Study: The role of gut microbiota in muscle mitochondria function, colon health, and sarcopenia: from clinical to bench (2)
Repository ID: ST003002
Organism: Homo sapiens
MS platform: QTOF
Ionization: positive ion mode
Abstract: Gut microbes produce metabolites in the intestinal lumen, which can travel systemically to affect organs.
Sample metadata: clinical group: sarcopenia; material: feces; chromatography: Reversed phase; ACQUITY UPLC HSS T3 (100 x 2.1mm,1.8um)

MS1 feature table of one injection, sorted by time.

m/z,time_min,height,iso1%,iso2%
527.384,10.11,4.5e2,-,-
702.498,10.11,2.9e2,-,-
355.281,10.11,2.9e2,-,-
445.331,10.12,5.7e2,-,-
355.154,10.12,4.3e2,-,-
485.323,10.12,4.3e2,-,-
474.348,10.12,3.1e2,-,-
337.143,10.13,8.5e2,-,-
517.370,10.13,6.6e2,-,-
279.232,10.13,3.0e2,-,-
570.916,10.13,2.4e2,-,-
658.473,10.14,8.1e2,-,-
135.117,10.14,7.8e2,-,-
679.192,10.14,5.2e2,-,-
81.070,10.15,3.5e2,-,-
614.446,10.15,9.2e2,-,-
89.060,10.16,3.9e2,-,-
239.149,10.16,3.6e2,-,-
195.123,10.16,3.6e2,-,-
473.344,10.17,1.1e3,-,-
570.420,10.17,5.5e2,-,-
333.203,10.17,2.9e2,-,-
207.158,10.17,2.5e2,-,-
614.481,10.19,2.5e2,-,-
441.372,10.20,1.0e3,-,-
385.292,10.20,9.6e2,-,-
425.366,10.20,5.6e2,-,-
363.310,10.20,3.9e2,-,-
380.337,10.20,9.9e2,-,-
305.245,10.20,5.5e2,-,-
341.267,10.20,4.1e2,-,-
461.362,10.21,4.3e2,-,-
151.096,10.21,4.0e2,-,-
501.355,10.22,1.3e3,33,-
443.350,10.22,3.7e2,-,-
574.318,10.26,8.0e2,45,-
557.292,10.26,4.8e2,-,-
419.279,10.26,4.6e2,-,-
570.916,10.31,2.3e2,-,-
376.318,10.34,7.9e2,-,-
469.329,10.34,4.5e2,-,-
280.264,10.35,1.3e3,-,-
485.323,10.35,2.3e2,-,-
158.964,10.35,3.9e2,-,-
433.331,10.38,1.0e3,-,-
441.261,10.39,8.8e2,-,-
403.283,10.40,4.6e2,-,-
404.290,10.40,4.2e2,-,-
229.141,10.40,3.4e2,-,-
600.416,10.40,8.5e2,48,-
538.386,10.40,6.0e2,-,-
731.280,10.41,5.8e2,-,-
89.060,10.42,3.5e2,-,-
319.224,10.42,2.9e2,-,-
438.379,10.42,2.8e2,-,-
663.219,10.45,3.4e2,-,-
223.206,10.46,6.2e2,-,-
479.313,10.46,4.0e2,-,-
94.041,10.49,4.2e2,-,-
566.251,10.50,1.0e3,-,-
549.249,10.51,8.3e2,-,-
525.366,10.51,5.0e2,-,-
532.246,10.52,8.5e2,-,-
503.384,10.52,8.2e2,-,-
579.259,10.52,5.5e2,-,-
746.560,10.54,4.5e2,-,-
135.117,10.57,1.3e3,-,-
659.511,10.57,5.9e2,-,-
93.070,10.57,4.3e2,-,-
355.154,10.58,1.2e3,-,-
81.070,10.58,7.1e2,-,-
702.534,10.59,9.1e2,42,-
606.246,10.59,1.1e3,-,-
607.252,10.59,8.2e2,-,-
367.282,10.59,8.0e2,-,-
663.460,10.60,4.7e2,-,-
576.415,10.62,3.4e2,-,-
677.234,10.64,3.8e2,-,-
619.437,10.64,6.8e2,-,-
607.289,10.64,3.5e2,-,-
531.386,10.66,1.3e3,33,-
94.041,10.66,3.8e2,-,-
575.412,10.68,1.1e3,-,-
528.436,10.68,2.7e2,-,-
283.175,10.69,3.9e2,-,-
89.060,10.71,4.4e2,-,-
327.202,10.71,3.0e2,-,-
151.096,10.74,5.4e2,-,-
660.292,10.74,7.4e2,42,-
195.122,10.75,6.7e2,-,-
239.148,10.75,5.2e2,-,-
228.129,10.77,3.2e2,-,-
429.331,10.77,2.6e2,-,-
444.337,10.78,7.6e2,-,-
350.326,10.79,8.2e2,-,-
355.281,10.79,6.9e2,-,-
377.326,10.79,6.1e2,-,-
550.256,10.84,8.5e2,-,-
93.070,10.86,4.4e2,-,-
663.198,10.87,7.6e2,-,-
